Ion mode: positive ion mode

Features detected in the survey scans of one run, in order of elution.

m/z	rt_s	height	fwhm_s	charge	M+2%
689.674	937	2.5e1	4	-	-
485.488	937	1.5e1	5	-	-
565.548	938	6.4e1	9	-	-
651.658	938	3.9e1	4	-	-
704.694	938	3.2e1	4	-	-
612.648	938	3.1e1	4	-	-
486.501	938	3.0e1	6	-	-
706.711	938	2.4e1	7	-	-
626.648	938	2.2e1	3	-	-
493.461	938	1.9e1	10	-	-
627.563	938	1.6e1	4	-	-
529.540	938	1.5e1	7	-	-
265.965	938	1.2e1	7	-	-
496.487	938	6.2e1	7	-	-
630.593	938	5.6e1	8	-	-
537.510	938	5.3e1	5	-	-
605.592	938	4.3e1	11	-	-
714.702	938	2.2e1	4	-	-
603.560	939	4.1e1	11	-	-
527.540	939	3.6e1	16	-	-
670.633	939	3.4e1	10	1	-
466.440	939	2.6e1	7	-	-
740.722	939	1.2e1	6	-	-
539.540	939	6.2e1	21	-	-
553.544	939	5.8e1	3	-	-
186.980	939	5.7e1	11	-	-
678.673	939	5.1e1	4	-	-
644.606	939	4.8e1	8	-	-
619.597	939	4.0e1	3	-	-
686.659	939	3.7e1	8	-	-
663.659	939	3.6e1	6	-	-
495.472	939	2.6e1	6	-	-
458.468	939	1.8e1	7	-	-
567.571	940	5.4e1	5	-	-
575.529	940	3.8e1	5	-	-
647.640	940	4.1e1	6	-	-
542.449	940	1.4e1	6	-	-
371.817	940	1.2e1	6	-	-
498.496	941	5.2e1	5	-	-
506.469	941	5.1e1	23	-	-
628.589	941	4.1e1	4	-	-
645.613	941	3.1e1	13	-	-
165.989	941	2.8e1	14	-	-
545.477	941	2.3e1	6	-	-
481.451	941	1.9e1	5	-	-
306.901	941	1.9e1	4	-	-
674.650	941	5.7e1	18	-	-
609.612	941	4.3e1	5	-	-
509.482	941	3.0e1	11	-	-
103.962	941	1.6e1	5	-	-
565.558	942	6.4e1	7	-	-
597.626	942	3.3e1	4	-	-
513.523	942	2.9e1	5	-	-
521.485	942	2.6e1	4	-	-
478.436	942	1.9e1	6	-	-
699.681	942	1.7e1	3	-	-
563.535	942	5.3e1	15	-	-
511.501	942	3.5e1	5	-	-
504.463	942	2.5e1	7	-	-
685.652	942	2.0e1	7	-	-
705.706	942	1.9e1	3	-	-
421.320	942	1.4e1	4	-	-
577.556	943	5.7e1	6	-	-
661.646	943	3.2e1	4	-	-
665.678	943	3.1e1	5	-	-
698.659	943	2.7e1	6	-	-
707.511	943	1.3e1	4	-	-
560.518	943	6.7e1	47	-	-
629.593	943	3.3e1	4	-	-
249.909	943	1.5e1	5	-	-
112.113	943	1.0e1	6	-	-
558.499	944	4.2e1	15	-	-
663.671	944	3.2e1	6	-	-
468.449	944	3.1e1	7	-	-
140.958	944	2.3e1	5	-	-
494.805	944	1.6e1	10	-	-
483.472	944	1.5e1	5	-	-
713.692	944	1.4e1	4	-	-
644.616	944	5.8e1	17	-	-
535.503	944	4.1e1	4	-	-
243.889	944	3.8e1	3	-	-
492.450	944	3.4e1	9	-	-
639.653	944	2.9e1	5	-	-
729.693	944	1.6e1	5	-	-
520.483	945	5.8e1	3	-	-
186.981	945	4.2e1	4	-	-
509.481	945	3.9e1	5	-	-
609.611	945	3.8e1	3	-	-
443.333	945	2.1e1	7	-	-
710.669	945	2.0e1	8	-	-
183.966	945	1.4e1	7	-	-
542.556	945	4.1e1	5	-	-
670.636	945	3.4e1	5	-	-
694.722	945	2.5e1	5	-	-
559.498	945	1.8e1	5	-	-
624.641	946	6.8e1	8	-	-
579.568	946	6.4e1	16	-	-
546.502	946	5.9e1	29	-	-
572.515	946	5.1e1	22	-	-
649.643	946	4.7e1	6	-	-
523.502	946	4.7e1	21	-	-
537.523	946	4.2e1	10	-	-
645.623	946	3.8e1	6	-	-
702.675	946	3.6e1	3	-	-
507.464	946	2.5e1	4	-	-
653.682	946	2.2e1	3	-	-
440.416	946	1.3e1	5	-	-
553.552	946	6.5e1	14	-	-
575.538	946	4.2e1	7	-	-
142.992	946	3.0e1	4	-	-
158.966	946	2.6e1	4	-	-
573.393	946	1.9e1	8	-	-
482.465	947	4.2e1	7	-	-
642.605	947	3.8e1	5	-	-
651.660	947	3.5e1	8	-	-
689.672	947	2.6e1	7	-	-
113.965	947	2.1e1	8	-	-
672.644	947	4.3e1	7	-	-
659.622	947	3.0e1	4	-	-
691.695	947	2.6e1	8	-	-
495.472	947	2.3e1	5	-	-
498.494	948	5.7e1	4	-	-
603.568	948	5.0e1	9	-	-
525.511	948	4.5e1	3	-	-
243.883	948	3.1e1	4	-	-
395.218	948	3.0e1	5	-	-
521.482	948	2.6e1	4	-	-
530.471	948	2.6e1	4	-	-
685.655	948	1.7e1	4	-	-
183.963	948	1.3e1	4	-	-
146.981	948	4.3e1	16	-	-
541.545	948	3.8e1	5	-	-
601.543	948	3.8e1	14	-	-
589.546	948	3.7e1	4	-	-
500.510	948	3.3e1	9	-	-
700.678	948	2.7e1	5	-	-
499.508	948	2.0e1	4	-	-
746.764	948	1.0e1	4	-	-
539.530	949	5.5e1	4	-	-
621.612	949	5.4e1	6	-	-
649.639	949	3.9e1	3	-	-
607.600	949	5.7e1	7	-	-
563.537	949	5.5e1	16	-	-
688.670	949	5.2e1	17	-	-
542.562	949	4.9e1	10	-	-
647.628	949	4.5e1	3	-	-
484.480	949	4.3e1	4	-	-
704.702	949	4.0e1	8	-	-
558.503	949	3.6e1	5	-	-
397.207	949	2.0e1	4	-	-
473.485	949	1.0e1	3	-	-
628.575	950	5.4e1	7	-	-
589.554	950	4.2e1	4	-	-
422.368	950	1.5e1	4	-	-
699.663	950	1.5e1	5	-	-
520.481	950	6.3e1	21	-	-
609.607	950	5.9e1	6	-	-
658.623	950	5.9e1	15	-	-
678.685	950	4.2e1	9	-	-
145.955	950	3.8e1	6	-	-
661.660	950	3.2e1	5	-	-
101.010	950	2.7e1	6	-	-
730.719	950	1.8e1	4	-	-
652.671	951	6.1e1	16	-	-
583.591	951	4.7e1	8	-	-
113.015	951	4.0e1	16	-	-
670.625	951	3.9e1	5	1	-
716.711	951	3.0e1	6	-	-
595.600	951	5.8e1	9	-	-
654.592	951	2.9e1	3	-	-
142.989	951	2.6e1	5	-	-
103.957	951	2.6e1	28	-	-
555.560	952	5.9e1	10	-	-
492.451	952	3.1e1	7	-	-
715.675	952	1.4e1	5	-	-
369.302	952	1.4e1	6	-	-
539.533	952	5.8e1	13	-	-
595.586	952	5.8e1	8	-	-
603.572	952	4.3e1	5	-	-
645.605	952	3.4e1	4	-	-
170.096	952	1.2e1	4	-	-
640.559	953	3.1e1	5	-	-
673.644	953	2.9e1	6	-	-
698.651	953	2.6e1	4	-	-
102.088	953	1.8e1	6	-	-
442.442	953	1.5e1	9	-	-
471.357	953	1.3e1	6	-	-
566.900	953	1.2e1	5	-	-
241.882	953	1.2e1	8	-	-
551.543	953	5.7e1	8	-	-
652.659	953	5.5e1	8	-	-
635.624	953	5.2e1	8	-	-
485.343	953	4.5e1	10	-	-
532.477	953	4.3e1	3	-	-
511.504	953	3.5e1	6	-	-
689.684	953	3.2e1	5	-	-
696.658	953	2.7e1	4	-	-
693.692	953	2.5e1	4	-	-
105.956	953	1.2e1	6	-	-
581.577	954	6.2e1	12	-	-
